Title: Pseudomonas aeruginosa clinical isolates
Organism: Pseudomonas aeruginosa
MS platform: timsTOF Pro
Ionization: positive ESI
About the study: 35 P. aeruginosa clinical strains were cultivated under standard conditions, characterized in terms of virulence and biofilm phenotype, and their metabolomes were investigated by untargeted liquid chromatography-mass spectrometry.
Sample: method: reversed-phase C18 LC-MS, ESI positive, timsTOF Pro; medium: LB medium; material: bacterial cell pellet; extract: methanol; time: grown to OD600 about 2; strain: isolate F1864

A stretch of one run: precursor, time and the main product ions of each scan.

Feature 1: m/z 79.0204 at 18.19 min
46.9950 144 / 48.9744 58 / 55.9795 113 / 63.9970 999 / 64.9675 126 / 65.4773 202 / 79.0209 239

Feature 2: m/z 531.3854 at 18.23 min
67.0145 79 / 78.0359 108 / 80.9505 105 / 87.0412 111 / 89.0591 108 / 112.1154 99 / 115.0752 131 / 129.9896 120 /
158.9648 58 / 195.0051 117 / 254.1437 76 / 282.2294 76 / 393.9914 82 / 531.3853 999

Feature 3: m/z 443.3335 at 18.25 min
62.9815 72 / 70.0650 54 / 86.0003 91 / 134.9825 70 / 146.0624 44 / 161.0957 78 / 170.0578 74 / 186.1211 41 /
189.0741 61 / 190.0693 111 / 343.1201 41 / 385.1802 144 / 386.2777 39 / 443.3336 999

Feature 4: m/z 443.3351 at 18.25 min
81.0707 66 / 95.0829 94 / 146.0600 43 / 147.0694 36 / 157.0988 66 / 159.0932 76 / 175.1403 59 / 192.0662 60 /
301.1844 51 / 385.1754 108 / 386.1716 62 / 403.1875 64 / 443.3351 999

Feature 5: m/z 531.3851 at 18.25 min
69.0689 92 / 90.9749 72 / 91.0534 82 / 141.0483 70 / 170.9673 67 / 175.0319 140 / 183.0736 90 / 198.9713 85 /
200.9521 60 / 260.8764 102 / 300.0912 85 / 337.2761 62 / 338.9197 72 / 531.3865 999

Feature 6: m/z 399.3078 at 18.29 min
80.9470 63 / 81.0174 87 / 103.0551 87 / 114.0089 84 / 164.9273 58 / 194.1151 47 / 211.0557 113 / 239.0861 58 /
311.2924 100 / 399.3092 999

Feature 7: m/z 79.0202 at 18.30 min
60.4813 127 / 62.9881 151 / 63.9971 999 / 77.0387 151 / 79.0197 101

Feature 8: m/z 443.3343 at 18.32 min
70.0646 146 / 80.9469 120 / 111.1154 60 / 145.0641 67 / 216.9296 50 / 257.1335 77 / 311.2643 120 / 319.1104 133 /
370.2674 60 / 385.1732 340 / 443.3353 999

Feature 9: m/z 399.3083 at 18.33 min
71.0852 70 / 81.0189 115 / 89.0591 138 / 104.0120 91 / 122.1045 91 / 129.9897 56 / 134.0972 80 / 146.0774 94 /
164.9817 101 / 217.1395 75 / 238.1039 101 / 311.2938 138 / 312.3002 68 / 399.3075 999

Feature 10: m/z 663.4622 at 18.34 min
90.9765 126 / 144.9282 71 / 146.0580 155 / 159.9654 74 / 184.0700 113 / 189.9908 84 / 194.1156 97 / 195.1194 110 /
287.9027 64 / 375.2350 93 / 424.8794 100 / 539.2990 90 / 598.3505 97 / 663.4620 999

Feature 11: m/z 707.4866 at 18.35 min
77.0055 78 / 96.9212 78 / 138.1363 73 / 145.9978 78 / 185.0687 118 / 200.9499 102 / 205.9953 71 / 215.0886 76 /
284.8800 97 / 309.2419 97 / 428.9110 60 / 546.4606 63 / 566.5234 123 / 707.4895 999

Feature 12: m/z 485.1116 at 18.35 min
57.0679 340 / 97.1001 450 / 133.0977 200 / 135.0077 240 / 149.1310 509 / 156.9536 470 / 192.9645 220 / 194.1145 250 /
213.0097 330 / 323.9438 190 / 373.0829 290 / 438.7878 410 / 485.1158 999

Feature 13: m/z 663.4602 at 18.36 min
128.9518 95 / 172.1128 46 / 194.9991 59 / 229.9886 75 / 243.1208 65 / 307.9504 29 / 335.1176 65 / 337.1961 38 /
337.2903 39 / 422.8864 44 / 428.1908 65 / 500.1042 46 / 524.2847 31 / 663.4638 999

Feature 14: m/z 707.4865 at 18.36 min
81.0682 75 / 90.0619 60 / 90.9749 153 / 112.0826 65 / 124.9984 65 / 217.1970 62 / 279.2510 86 / 298.0259 67 /
376.3187 82 / 454.7982 64 / 546.4619 64 / 547.4781 80 / 689.3973 67 / 707.4879 999

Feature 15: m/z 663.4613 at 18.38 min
90.9789 52 / 101.0702 59 / 124.9382 58 / 136.0630 76 / 137.0075 59 / 165.1146 149 / 210.0213 58 / 213.0085 44 /
240.8805 47 / 243.1325 47 / 243.9427 42 / 253.9748 42 / 529.2415 65 / 663.4638 999

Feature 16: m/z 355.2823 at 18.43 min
61.0094 310 / 69.0712 103 / 71.0838 83 / 82.9434 103 / 83.0851 76 / 89.0422 185 / 90.9769 158 / 95.0846 91 /
99.0609 102 / 101.0417 92 / 111.0608 71 / 137.0957 71 / 296.2813 85 / 355.2819 999

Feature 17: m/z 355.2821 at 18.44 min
57.0695 69 / 61.0097 295 / 77.0071 74 / 85.0466 103 / 101.0448 134 / 109.0517 53 / 113.0786 134 / 127.0919 82 /
130.9577 46 / 131.0749 46 / 131.0901 125 / 295.1519 53 / 296.2859 58 / 355.2819 999

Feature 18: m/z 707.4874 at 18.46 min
57.0691 93 / 118.9728 64 / 135.0029 54 / 174.9372 66 / 242.9212 46 / 244.8890 66 / 376.3254 70 / 493.2468 64 /
520.3656 50 / 532.3347 48 / 547.4695 54 / 550.4838 52 / 566.5245 97 / 707.4872 999

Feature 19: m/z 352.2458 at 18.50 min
61.0124 151 / 80.9463 132 / 81.0183 999 / 94.0267 498 / 111.0615 189 / 119.0879 143 / 122.0589 207 / 124.0499 162 /
136.0773 158 / 150.0882 505 / 165.1129 313 / 192.0994 132 / 194.1156 407 / 295.2840 140

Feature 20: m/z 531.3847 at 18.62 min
69.0688 45 / 83.0834 66 / 97.1017 38 / 118.9734 39 / 158.9626 38 / 177.0682 33 / 194.1118 64 / 195.0033 170 /
198.9714 34 / 339.2884 154 / 442.8622 42 / 497.8242 43 / 498.8248 46 / 531.3867 999

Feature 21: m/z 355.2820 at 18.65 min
61.0101 791 / 71.0303 176 / 77.0055 105 / 81.0715 105 / 85.1005 69 / 87.0912 75 / 90.9753 77 / 97.0491 73 /
99.0630 314 / 101.0409 143 / 113.0792 250 / 115.0585 94 / 149.0988 68 / 355.2822 999

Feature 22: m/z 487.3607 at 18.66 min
57.0321 86 / 57.0687 86 / 80.9465 107 / 86.0588 49 / 90.9770 95 / 98.9824 68 / 144.0747 73 / 155.0087 76 /
224.9492 51 / 226.9518 71 / 240.2417 68 / 313.2739 116 / 314.2766 328 / 487.3621 999

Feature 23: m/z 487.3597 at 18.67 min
89.0582 75 / 90.9773 46 / 95.0841 50 / 98.9834 70 / 125.1327 71 / 158.0983 64 / 216.9240 75 / 240.2410 54 /
289.1604 46 / 313.2725 162 / 314.2770 99 / 317.1037 56 / 453.7916 57 / 487.3605 999

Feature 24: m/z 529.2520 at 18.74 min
90.9761 98 / 124.9370 83 / 140.0810 83 / 198.8603 89 / 198.9755 999 / 199.9769 165 / 216.9819 83 / 330.0598 118 /
437.2051 765 / 438.2028 160 / 451.1526 89 / 511.2382 103 / 527.1302 109 / 529.2520 370

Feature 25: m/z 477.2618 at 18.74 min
69.0684 87 / 80.9480 104 / 97.1016 84 / 129.9895 133 / 194.1145 206 / 195.1211 84 / 215.1181 75 / 267.1924 61 /
272.1069 96 / 280.0778 93 / 333.1995 61 / 391.3181 87 / 463.2450 116 / 477.2589 999

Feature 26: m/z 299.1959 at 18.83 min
70.0663 554 / 74.0958 932 / 83.0855 432 / 84.0511 473 / 93.0281 513 / 94.0753 594 / 139.0719 419 / 153.1308 526 /
155.1093 432 / 162.0536 432 / 202.0978 769 / 225.0786 567 / 287.2312 500 / 299.1924 999

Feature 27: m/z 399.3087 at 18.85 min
81.0178 108 / 94.0253 21 / 136.0768 26 / 194.1111 26 / 234.2100 19 / 237.1037 27 / 291.3383 14 / 295.2115 12 /
341.1962 15 / 355.2088 22 / 399.3080 999

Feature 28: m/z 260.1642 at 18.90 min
92.0539 94 / 119.0771 66 / 120.0453 96 / 129.0578 134 / 130.0644 83 / 131.0319 81 / 134.9423 103 / 146.0596 464 /
147.0670 381 / 148.0727 77 / 159.0675 79 / 175.0636 294 / 188.0757 138 / 260.1631 999

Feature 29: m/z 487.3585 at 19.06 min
80.9482 163 / 81.0201 81 / 83.0495 75 / 83.0876 128 / 90.9758 95 / 91.9804 97 / 157.1044 95 / 203.1781 86 /
216.9248 161 / 224.9400 81 / 226.9485 106 / 314.2793 81 / 451.4181 73 / 487.3602 999

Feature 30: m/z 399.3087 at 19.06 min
81.0173 169 / 165.1101 61 / 194.1138 89 / 282.1516 49 / 339.2682 71 / 341.1937 77 / 354.1478 77 / 374.9076 101 /
399.3088 999

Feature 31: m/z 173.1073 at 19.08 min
71.0861 61 / 91.0535 158 / 104.0499 118 / 106.0660 53 / 109.0998 108 / 118.0650 118 / 130.0686 91 / 131.0603 61 /
132.0809 46 / 143.0586 49 / 143.0715 95 / 144.0693 114 / 145.0748 68 / 173.1100 999

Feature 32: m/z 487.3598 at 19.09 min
64.9771 90 / 80.9472 235 / 90.9767 239 / 123.1166 90 / 156.9544 152 / 165.1673 98 / 177.0576 145 / 194.1140 98 /
212.1435 148 / 216.9211 203 / 226.9523 112 / 284.8982 105 / 313.2703 87 / 487.3604 999

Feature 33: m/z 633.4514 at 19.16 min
73.0644 65 / 80.9483 69 / 81.0686 141 / 90.9771 312 / 158.9624 137 / 183.1412 74 / 186.9102 67 / 226.9529 198 /
297.2282 69 / 348.2523 67 / 437.2364 75 / 493.3871 176 / 494.3917 101 / 633.4553 999

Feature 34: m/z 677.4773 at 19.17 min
90.9802 60 / 120.9885 88 / 124.9994 65 / 128.9521 98 / 156.9568 233 / 167.9765 85 / 175.0178 133 / 267.8706 65 /
355.2953 85 / 500.3351 78 / 506.2633 58 / 531.2363 60 / 578.5101 58 / 677.4780 999

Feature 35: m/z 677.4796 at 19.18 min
164.1109 76 / 165.1125 115 / 166.0700 67 / 215.1622 63 / 276.1756 67 / 308.8633 78 / 353.2479 78 / 387.0883 76 /
419.0782 82 / 508.3733 67 / 535.4739 67 / 642.3892 70 / 651.4214 74 / 677.4765 999

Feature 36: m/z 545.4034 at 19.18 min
90.9760 52 / 104.1128 64 / 104.9929 70 / 146.9837 133 / 150.0148 51 / 164.9249 46 / 171.0944 58 / 175.1353 45 /
198.1054 62 / 224.9422 57 / 288.0945 42 / 427.3575 48 / 466.1889 44 / 545.4032 999

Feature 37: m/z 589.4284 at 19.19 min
90.9764 31 / 90.9832 31 / 95.0862 41 / 125.0715 24 / 133.0879 29 / 162.9409 35 / 165.0159 40 / 202.9966 37 /
210.1238 48 / 226.9559 34 / 295.1543 28 / 303.1972 22 / 329.1750 36 / 589.4257 999

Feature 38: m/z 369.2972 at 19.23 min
72.0805 68 / 95.0706 68 / 96.9931 51 / 107.9669 49 / 118.0666 51 / 125.0998 96 / 129.9895 100 / 142.9381 70 /
156.9537 78 / 170.0951 61 / 210.0978 55 / 210.1118 57 / 311.1436 106 / 369.2976 999

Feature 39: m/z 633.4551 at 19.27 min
60.0505 55 / 90.9767 153 / 107.9652 52 / 156.9535 128 / 158.9641 216 / 177.1092 85 / 194.1138 87 / 201.1629 48 /
219.2067 58 / 226.9508 467 / 244.1097 50 / 493.3857 69 / 602.3143 56 / 633.4509 999

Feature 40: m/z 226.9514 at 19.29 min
56.9638 104 / 65.0392 59 / 77.0397 69 / 85.1003 51 / 90.9763 999 / 91.9803 51 / 95.0876 71 / 98.9544 65 /
111.1154 65 / 116.0625 87 / 141.9510 39 / 171.1006 39 / 194.1349 75 / 197.0679 28

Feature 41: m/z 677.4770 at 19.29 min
90.9790 174 / 184.0782 92 / 184.9888 76 / 194.1136 92 / 218.9207 181 / 229.1523 95 / 245.1885 92 / 281.0023 86 /
310.8778 86 / 348.9922 98 / 504.8737 105 / 512.2721 95 / 642.1818 70 / 677.4801 999

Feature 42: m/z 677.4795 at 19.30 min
80.9480 120 / 82.9455 82 / 89.0604 87 / 128.9533 158 / 147.0451 73 / 200.1419 66 / 200.9532 130 / 226.9507 146 /
373.2282 94 / 377.2169 71 / 438.9355 61 / 511.2438 61 / 675.4471 87 / 677.4771 999

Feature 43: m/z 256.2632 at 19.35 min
57.0694 131 / 75.1013 108 / 83.0881 102 / 97.1016 90 / 98.9852 110 / 102.0934 95 / 114.0908 92 / 133.9397 90 /
144.1411 118 / 157.1010 79 / 158.1532 108 / 170.0933 87 / 176.1227 85 / 256.2619 999

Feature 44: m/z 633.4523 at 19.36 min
79.0557 95 / 81.0171 137 / 83.0829 87 / 99.0637 80 / 150.0889 93 / 158.9664 125 / 165.1147 518 / 180.1026 118 /
194.1151 493 / 210.1114 102 / 226.9526 435 / 292.9261 81 / 352.2426 99 / 633.4515 999

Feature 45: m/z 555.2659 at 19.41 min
80.9478 154 / 90.9766 95 / 103.0413 48 / 124.9372 69 / 158.9667 87 / 160.1105 36 / 198.9742 999 / 219.0948 43 /
226.9507 101 / 255.9367 37 / 463.2201 289 / 464.2256 92 / 526.3380 35 / 555.2662 728

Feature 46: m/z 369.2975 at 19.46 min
62.9809 92 / 73.0461 74 / 89.0788 87 / 96.9926 95 / 98.9190 49 / 120.0589 72 / 135.0775 82 / 173.1320 61 /
177.1507 105 / 260.0851 36 / 351.2915 77 / 369.2979 999

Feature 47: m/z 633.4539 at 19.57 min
46.0360 71 / 83.0857 51 / 90.9772 214 / 98.9887 69 / 122.0582 49 / 150.0891 59 / 165.1126 55 / 224.9404 88 /
226.9525 329 / 283.2599 44 / 418.0066 67 / 434.2860 56 / 492.2631 51 / 633.4545 999

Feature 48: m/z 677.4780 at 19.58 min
57.0338 70 / 90.9777 30 / 112.8968 38 / 150.0911 44 / 226.9563 47 / 273.9902 38 / 324.0477 29 / 505.3892 54 /
533.2905 24 / 555.2666 24 / 608.7081 33 / 641.9359 52 / 643.4274 32 / 677.4788 999

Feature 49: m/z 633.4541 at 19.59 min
81.0186 80 / 137.0807 19 / 151.0938 25 / 158.9644 70 / 165.1143 60 / 166.1176 23 / 187.9163 21 / 193.1080 25 /
194.1162 68 / 223.0915 20 / 224.9444 25 / 226.9529 158 / 352.2505 25 / 633.4538 999

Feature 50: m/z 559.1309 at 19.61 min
80.9469 29 / 82.9467 26 / 90.9761 28 / 158.9644 65 / 194.1151 26 / 217.9301 19 / 218.9187 35 / 226.9507 81 /
279.1971 19 / 355.1857 20 / 372.2665 27 / 464.2216 24 / 493.2091 22 / 559.1312 999

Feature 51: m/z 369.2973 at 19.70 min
85.9962 120 / 95.0856 79 / 96.9223 104 / 98.9195 96 / 175.1146 43 / 181.0878 67 / 221.1272 63 / 295.1515 46 /
347.3525 39 / 369.2977 999

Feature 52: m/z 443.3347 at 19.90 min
84.9620 71 / 132.9871 128 / 135.9914 90 / 222.9044 94 / 240.9709 161 / 278.9408 53 / 298.3592 60 / 316.9413 71 /
320.2039 113 / 401.3242 406 / 443.3356 999

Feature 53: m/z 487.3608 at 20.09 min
90.9779 165 / 118.9982 107 / 129.9880 98 / 140.0842 107 / 146.0982 118 / 148.9339 153 / 158.9626 72 / 176.0658 81 /
197.0322 104 / 216.9217 214 / 224.9419 98 / 226.9543 107 / 237.1538 90 / 487.3594 999

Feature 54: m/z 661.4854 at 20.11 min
55.0554 71 / 99.0794 67 / 121.1001 119 / 128.9535 65 / 136.0608 71 / 182.1607 77 / 190.0538 69 / 194.1156 84 /
261.1421 84 / 275.1586 69 / 542.2819 77 / 602.3292 115 / 635.1926 65 / 661.4860 999

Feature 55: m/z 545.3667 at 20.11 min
80.9467 149 / 97.0631 103 / 105.0696 223 / 156.9537 144 / 166.1125 120 / 172.1129 144 / 216.9245 111 / 224.9424 111 /
232.1006 161 / 262.1623 128 / 295.1817 140 / 477.2020 107 / 538.0055 111 / 545.3652 999

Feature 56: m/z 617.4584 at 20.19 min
59.0490 59 / 140.0677 46 / 156.0831 35 / 164.9212 34 / 178.0705 29 / 198.1303 31 / 224.1529 39 / 226.1609 29 /
270.2432 33 / 288.1937 35 / 289.1005 52 / 362.9427 47 / 489.4293 34 / 617.4598 999

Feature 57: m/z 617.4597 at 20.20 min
96.9226 43 / 101.0712 50 / 134.9788 47 / 140.9614 42 / 144.0746 43 / 158.9651 70 / 175.0326 76 / 194.1180 47 /
226.9534 50 / 231.1162 45 / 480.1130 41 / 490.4501 39 / 571.3125 43 / 617.4577 999

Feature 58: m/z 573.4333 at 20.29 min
70.0636 21 / 83.0830 37 / 89.0647 31 / 106.9492 28 / 135.1171 29 / 144.9330 21 / 176.0662 55 / 182.0978 21 /
186.9110 20 / 189.1084 21 / 217.1135 28 / 224.9421 20 / 250.1779 20 / 573.4321 999

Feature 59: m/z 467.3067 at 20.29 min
80.9452 98 / 90.9763 70 / 99.0788 75 / 111.0383 103 / 140.0675 95 / 156.9555 101 / 165.0503 119 / 165.1123 72 /
201.1484 106 / 224.9422 126 / 226.9061 77 / 236.8041 126 / 237.1115 85 / 467.3095 999

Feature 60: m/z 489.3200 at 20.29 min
80.9467 41 / 82.9451 107 / 90.9761 395 / 139.0387 83 / 194.1157 68 / 195.1171 55 / 199.0990 76 / 216.9214 170 /
226.9522 100 / 241.1044 61 / 418.2571 41 / 449.3769 48 / 487.3593 340 / 489.3206 999

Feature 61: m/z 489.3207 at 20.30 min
73.0622 109 / 80.9487 154 / 82.9450 122 / 90.9769 148 / 94.0309 122 / 193.1063 88 / 194.1144 99 / 216.9260 203 /
218.9228 156 / 226.9539 317 / 423.2793 91 / 432.1726 91 / 487.3602 513 / 489.3239 999

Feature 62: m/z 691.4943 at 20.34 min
57.0669 46 / 90.9753 68 / 93.0718 37 / 216.9231 74 / 224.9414 105 / 226.9515 182 / 227.0004 35 / 242.0818 43 /
252.9712 39 / 352.8964 74 / 488.8686 37 / 491.9467 46 / 689.3876 37 / 691.4930 999

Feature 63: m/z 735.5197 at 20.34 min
56.0578 59 / 80.9463 40 / 90.9763 73 / 142.0255 68 / 158.9648 42 / 164.0105 56 / 193.0824 45 / 194.9374 34 /
221.1801 34 / 226.9503 141 / 575.5026 46 / 592.5400 46 / 659.3688 38 / 735.5162 999

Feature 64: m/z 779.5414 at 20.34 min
85.0632 85 / 90.9776 115 / 107.9666 85 / 149.9936 85 / 158.9621 112 / 163.9408 67 / 176.0652 88 / 194.1153 70 /
284.9085 74 / 336.0435 81 / 382.0087 67 / 726.0209 67 / 777.6071 97 / 779.5416 999

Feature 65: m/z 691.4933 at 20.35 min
90.9771 125 / 128.9532 39 / 148.9588 37 / 170.9714 43 / 200.9521 52 / 226.9521 202 / 296.0135 40 / 296.0973 43 /
372.2728 40 / 490.2181 36 / 526.3920 40 / 551.5078 66 / 592.3469 44 / 691.4950 999

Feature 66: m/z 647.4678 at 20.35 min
81.0695 26 / 135.0027 19 / 151.1066 17 / 193.0830 41 / 194.1146 20 / 216.9217 20 / 226.9512 31 / 242.9232 18 /
242.9523 20 / 310.8756 18 / 530.4266 21 / 645.3713 20 / 645.5035 28 / 647.4660 999

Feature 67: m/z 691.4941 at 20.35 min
64.9787 34 / 80.9506 57 / 82.9485 26 / 84.0882 26 / 90.9771 55 / 128.9514 31 / 156.9559 33 / 158.9638 50 /
216.9302 46 / 226.9524 189 / 265.9538 27 / 282.2671 28 / 463.2142 30 / 691.4955 999

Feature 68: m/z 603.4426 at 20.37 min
83.0114 19 / 90.9772 28 / 116.0765 42 / 128.9539 20 / 155.0649 29 / 165.9860 21 / 175.1355 30 / 224.9442 21 /
226.9487 23 / 366.3179 18 / 570.0124 26 / 601.3411 18 / 601.4368 21 / 603.4430 999

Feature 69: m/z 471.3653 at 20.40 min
64.9774 21 / 156.9566 36 / 158.9643 26 / 167.9907 29 / 174.1252 12 / 191.1187 18 / 201.0568 16 / 216.9130 12 /
226.9512 10 / 250.1583 14 / 330.1839 13 / 370.2099 17 / 395.1873 10 / 471.3661 999

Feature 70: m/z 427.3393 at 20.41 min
90.9774 84 / 107.9684 24 / 111.0464 29 / 128.9553 29 / 130.0661 29 / 156.9547 189 / 158.9647 60 / 175.1523 23 /
184.9876 28 / 249.0018 24 / 258.2184 27 / 315.1249 25 / 318.6989 22 / 427.3398 999

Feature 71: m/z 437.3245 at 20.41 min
80.9467 52 / 81.0173 36 / 82.9439 50 / 96.9195 32 / 107.9670 36 / 143.0865 36 / 173.0740 50 / 174.9362 49 /
183.1463 56 / 213.1458 36 / 228.1690 52 / 377.1136 33 / 402.2755 42 / 437.3244 999

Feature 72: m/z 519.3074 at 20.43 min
80.9480 104 / 125.0193 95 / 145.0862 83 / 156.9532 83 / 195.0036 55 / 227.0764 67 / 240.1703 74 / 309.2844 196 /
382.3479 113 / 387.2610 113 / 504.4628 77 / 517.3702 441 / 517.4340 70 / 519.3074 999

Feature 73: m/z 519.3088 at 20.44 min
129.0696 89 / 191.1080 111 / 202.1228 133 / 214.1525 108 / 232.0910 105 / 281.2464 108 / 308.2358 117 / 309.2791 151 /
352.1587 126 / 377.2971 74 / 403.2843 80 / 461.2708 86 / 517.3687 342 / 519.3078 999

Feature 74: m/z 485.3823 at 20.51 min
80.9468 34 / 101.0732 26 / 135.0959 26 / 172.1144 27 / 175.0363 27 / 176.0681 20 / 191.0790 26 / 214.9145 31 /
224.9476 28 / 226.9491 43 / 234.1263 24 / 274.1550 41 / 453.7996 25 / 485.3824 999

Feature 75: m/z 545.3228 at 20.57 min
80.9498 79 / 81.0310 88 / 90.9759 52 / 104.1113 77 / 134.0956 72 / 156.9510 77 / 214.1081 70 / 214.1611 67 /
216.9226 67 / 256.2079 50 / 365.0027 70 / 485.2642 88 / 530.2946 58 / 545.3255 999

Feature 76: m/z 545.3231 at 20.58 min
82.9439 71 / 90.9762 37 / 104.1130 37 / 106.9499 34 / 158.9626 40 / 166.0863 45 / 179.9805 50 / 216.9229 95 /
285.0112 36 / 335.1215 39 / 462.2570 46 / 543.4717 34 / 543.8152 47 / 545.3233 999

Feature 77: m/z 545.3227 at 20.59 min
69.0675 36 / 80.9478 24 / 90.9760 39 / 156.9568 25 / 194.9946 42 / 216.9182 40 / 274.8827 25 / 274.9245 36 /
292.9102 33 / 376.3013 36 / 394.2071 29 / 411.0929 44 / 485.2624 39 / 545.3229 999

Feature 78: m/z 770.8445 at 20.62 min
69.0687 105 / 81.0710 94 / 90.9774 756 / 120.9680 82 / 156.9540 210 / 158.9634 138 / 195.0020 562 / 209.9412 103 /
226.9506 999 / 292.9307 98 / 294.9395 103 / 362.9299 149 / 428.8106 74 / 435.1688 96

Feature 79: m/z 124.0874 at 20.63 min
81.0441 40 / 83.0591 222 / 84.0428 108 / 84.0657 95 / 124.0887 999

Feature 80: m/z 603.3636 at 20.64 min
57.0326 50 / 90.9770 76 / 99.0431 42 / 101.0733 42 / 104.1077 56 / 156.9557 38 / 158.9637 61 / 162.0479 38 /
226.9532 207 / 320.2390 54 / 334.2528 39 / 507.4724 45 / 601.4420 52 / 603.3633 999

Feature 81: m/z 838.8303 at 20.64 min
90.9769 999 / 91.9805 213 / 144.9321 170 / 156.9545 202 / 158.9652 290 / 162.0301 163 / 164.0932 145 / 187.0606 149 /
226.9518 528 / 292.9316 191 / 362.9290 397 / 428.9056 213 / 430.9131 379 / 498.9042 223

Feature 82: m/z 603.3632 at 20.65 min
80.9480 46 / 136.0075 48 / 142.9409 48 / 144.9333 65 / 170.0975 45 / 217.1187 60 / 226.9528 83 / 257.0804 57 /
264.1269 43 / 358.1258 43 / 582.0453 42 / 585.3493 68 / 601.4286 48 / 603.3652 999

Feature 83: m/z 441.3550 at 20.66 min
70.0648 27 / 137.1308 22 / 176.0638 17 / 237.1107 20 / 238.0123 12 / 245.1096 20 / 270.1273 34 / 347.6588 17 /
441.3549 999

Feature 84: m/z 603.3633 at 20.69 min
80.9508 135 / 82.9467 97 / 90.9784 116 / 101.0732 92 / 175.0402 81 / 186.1311 73 / 244.8913 89 / 263.1973 94 /
325.2265 73 / 382.3447 83 / 474.4000 75 / 601.3181 70 / 601.3571 132 / 603.3638 999

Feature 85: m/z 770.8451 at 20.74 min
90.9770 676 / 156.9573 105 / 158.9637 420 / 175.0350 124 / 179.9975 118 / 195.0028 484 / 224.9422 105 / 226.9504 999 /
292.9310 173 / 294.9378 131 / 362.9291 100 / 430.9144 97 / 497.8944 111 / 576.5041 102

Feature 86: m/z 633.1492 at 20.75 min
67.0528 51 / 90.9776 176 / 108.0868 43 / 156.9534 59 / 158.9649 95 / 169.1199 41 / 224.9414 40 / 226.9517 662 /
292.9292 99 / 317.2153 43 / 360.9326 32 / 412.8583 33 / 631.5893 45 / 633.1485 999

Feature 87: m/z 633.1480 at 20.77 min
73.0475 39 / 90.9762 120 / 136.0718 16 / 156.9565 23 / 158.9636 59 / 194.1147 19 / 224.9438 27 / 226.9511 382 /
268.9944 16 / 292.9286 56 / 344.0129 16 / 362.9262 34 / 430.9123 18 / 633.1482 999

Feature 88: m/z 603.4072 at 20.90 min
61.0515 66 / 80.9469 45 / 101.0714 42 / 135.0022 42 / 158.0905 48 / 207.0264 51 / 235.0587 47 / 264.1726 39 /
336.9255 57 / 463.8498 45 / 469.7896 38 / 474.2829 45 / 601.5528 50 / 603.4053 999

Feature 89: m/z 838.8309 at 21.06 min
90.9770 999 / 123.1180 102 / 124.9417 96 / 132.9906 84 / 156.9552 514 / 158.9665 182 / 226.9524 910 / 266.8727 93 /
292.9315 91 / 294.9368 96 / 362.9328 253 / 430.9146 105 / 497.8946 102 / 836.4833 114

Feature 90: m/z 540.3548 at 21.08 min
89.0587 89 / 128.9535 64 / 133.0900 39 / 144.0765 57 / 158.0980 35 / 176.0664 36 / 198.9935 37 / 200.9537 61 /
226.9533 48 / 321.9638 36 / 340.2096 56 / 347.9806 60 / 490.8069 36 / 540.3552 999

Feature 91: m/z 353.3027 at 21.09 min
61.0094 278 / 80.9473 139 / 81.0182 395 / 90.9768 301 / 94.0266 94 / 108.0422 150 / 113.0785 91 / 136.0740 69 /
150.0890 132 / 158.9642 86 / 165.1132 136 / 194.1159 323 / 210.1093 79 / 353.3029 999
